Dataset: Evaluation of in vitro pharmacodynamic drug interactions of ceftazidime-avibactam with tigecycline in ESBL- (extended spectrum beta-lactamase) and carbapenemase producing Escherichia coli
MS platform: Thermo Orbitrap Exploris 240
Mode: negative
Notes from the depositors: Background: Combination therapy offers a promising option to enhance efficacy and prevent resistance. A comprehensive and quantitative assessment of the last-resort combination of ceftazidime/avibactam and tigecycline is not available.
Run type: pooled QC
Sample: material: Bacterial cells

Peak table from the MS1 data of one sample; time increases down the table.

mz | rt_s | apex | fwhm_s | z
126.9531 | 133 | 4.9e5 | 4 | -
263.1403 | 133 | 8.0e4 | 8 | -
115.0402 | 135 | 8.3e5 | 7 | 1
131.0715 | 137 | 5.4e5 | 3 | -
132.8680 | 138 | 1.1e6 | 13 | -
136.8634 | 138 | 2.8e5 | 9 | -
231.9459 | 138 | 2.8e5 | 9 | 1
197.0431 | 138 | 2.5e5 | 8 | 1
134.0474 | 140 | 1.9e6 | 9 | 1
106.0412 | 140 | 7.8e5 | 3 | 1
131.0715 | 140 | 6.1e5 | 3 | -
167.8369 | 140 | 4.7e5 | 4 | -
233.1046 | 140 | 8.7e4 | 9 | -
243.1716 | 141 | 4.4e5 | 9 | 1
109.0409 | 142 | 1.9e5 | 3 | -
145.0523 | 142 | 1.3e5 | 4 | -
107.0365 | 142 | 1.2e5 | 4 | -
132.0569 | 142 | 1.0e5 | 3 | -
65.0146 | 142 | 4.9e5 | 14 | -
372.1605 | 143 | 1.1e5 | 8 | 1
435.1561 | 143 | 8.0e4 | 6 | 1
82.9542 | 143 | 2.1e6 | 3 | -
302.0664 | 143 | 1.3e6 | 10 | 1
329.0855 | 143 | 5.8e5 | 10 | 1
117.9970 | 144 | 8.2e4 | 8 | -
456.1218 | 145 | 1.0e5 | 5 | 1
61.0182 | 145 | 2.2e6 | 17 | -
84.9512 | 145 | 1.5e6 | 4 | -
266.0896 | 145 | 6.3e5 | 8 | 1
136.8634 | 145 | 2.6e5 | 8 | -
309.1707 | 145 | 1.2e5 | 13 | 1
326.1109 | 146 | 1.7e6 | 8 | 1
424.1499 | 146 | 3.3e5 | 6 | 1
350.0515 | 146 | 3.0e5 | 6 | 1
312.0953 | 146 | 1.9e5 | 9 | 1
167.9319 | 147 | 4.0e5 | 6 | -
65.0146 | 147 | 3.6e5 | 10 | -
190.8948 | 147 | 1.5e5 | 4 | -
169.9290 | 147 | 1.3e5 | 6 | -
124.0518 | 147 | 8.6e4 | 3 | -
133.9919 | 147 | 5.0e5 | 3 | -
188.8977 | 147 | 2.0e5 | 4 | -
327.0241 | 147 | 7.9e4 | 6 | -
156.9911 | 148 | 3.4e5 | 60 | -
135.0314 | 149 | 5.9e5 | 7 | -
131.0715 | 149 | 2.7e5 | 10 | -
133.9919 | 150 | 1.7e6 | 3 | -
141.0171 | 150 | 1.2e6 | 3 | -
167.8369 | 150 | 4.4e5 | 4 | -
136.8634 | 151 | 2.9e5 | 8 | -
172.9581 | 151 | 1.3e5 | 81 | -
61.0181 | 152 | 2.1e6 | 6 | -
374.1728 | 152 | 1.2e5 | 7 | 1
80.9653 | 152 | 1.1e5 | 6 | -
437.1683 | 152 | 7.4e4 | 7 | 1
135.9877 | 152 | 7.3e4 | 7 | -
132.8680 | 153 | 9.6e5 | 13 | -
141.0171 | 155 | 1.3e6 | 4 | -
135.0314 | 155 | 7.4e5 | 6 | -
264.0297 | 155 | 2.1e5 | 6 | 1
171.8321 | 155 | 1.7e5 | 14 | -
167.8369 | 156 | 4.7e5 | 6 | -
65.0146 | 157 | 3.2e5 | 4 | -
61.0182 | 158 | 2.0e6 | 3 | -
106.0412 | 158 | 8.6e5 | 3 | -
170.8335 | 158 | 9.9e4 | 13 | -
135.0314 | 158 | 9.8e5 | 3 | -
94.9951 | 159 | 1.8e5 | 8 | -
202.1087 | 159 | 9.9e4 | 11 | -
60.0174 | 160 | 8.4e4 | 4 | -
135.0314 | 160 | 2.2e6 | 2 | -
224.8037 | 160 | 9.3e4 | 6 | -
241.9965 | 160 | 9.1e4 | 8 | -
73.0296 | 161 | 1.0e6 | 41 | -
141.0171 | 162 | 1.3e6 | 8 | -
121.0296 | 162 | 8.8e5 | 4 | -
106.0412 | 164 | 1.6e6 | 2 | 1
107.0365 | 164 | 9.6e4 | 5 | -
124.0518 | 164 | 9.1e4 | 3 | -
132.0569 | 164 | 8.3e4 | 4 | -
340.1882 | 165 | 1.3e6 | 11 | 1
403.1841 | 165 | 8.1e5 | 12 | 1
376.1651 | 165 | 6.4e5 | 12 | 1
65.0146 | 165 | 3.6e5 | 11 | -
136.8633 | 165 | 2.5e5 | 7 | -
303.0836 | 165 | 7.5e4 | 7 | -
132.8680 | 165 | 9.5e5 | 2 | -
121.0296 | 167 | 1.3e6 | 8 | 1
293.0519 | 167 | 5.1e5 | 9 | 1
379.1015 | 167 | 2.9e5 | 7 | 1
217.0345 | 167 | 1.5e5 | 11 | -
232.9298 | 167 | 1.4e5 | 9 | -
234.9277 | 167 | 7.5e4 | 10 | -
309.0259 | 167 | 2.7e5 | 8 | 1
71.0139 | 167 | 1.3e5 | 9 | -
129.0195 | 167 | 9.9e4 | 6 | -
136.0284 | 168 | 1.3e5 | 9 | -
61.0182 | 168 | 2.2e6 | 3 | -
141.0171 | 168 | 1.1e6 | 2 | -
132.8680 | 168 | 9.6e5 | 5 | -
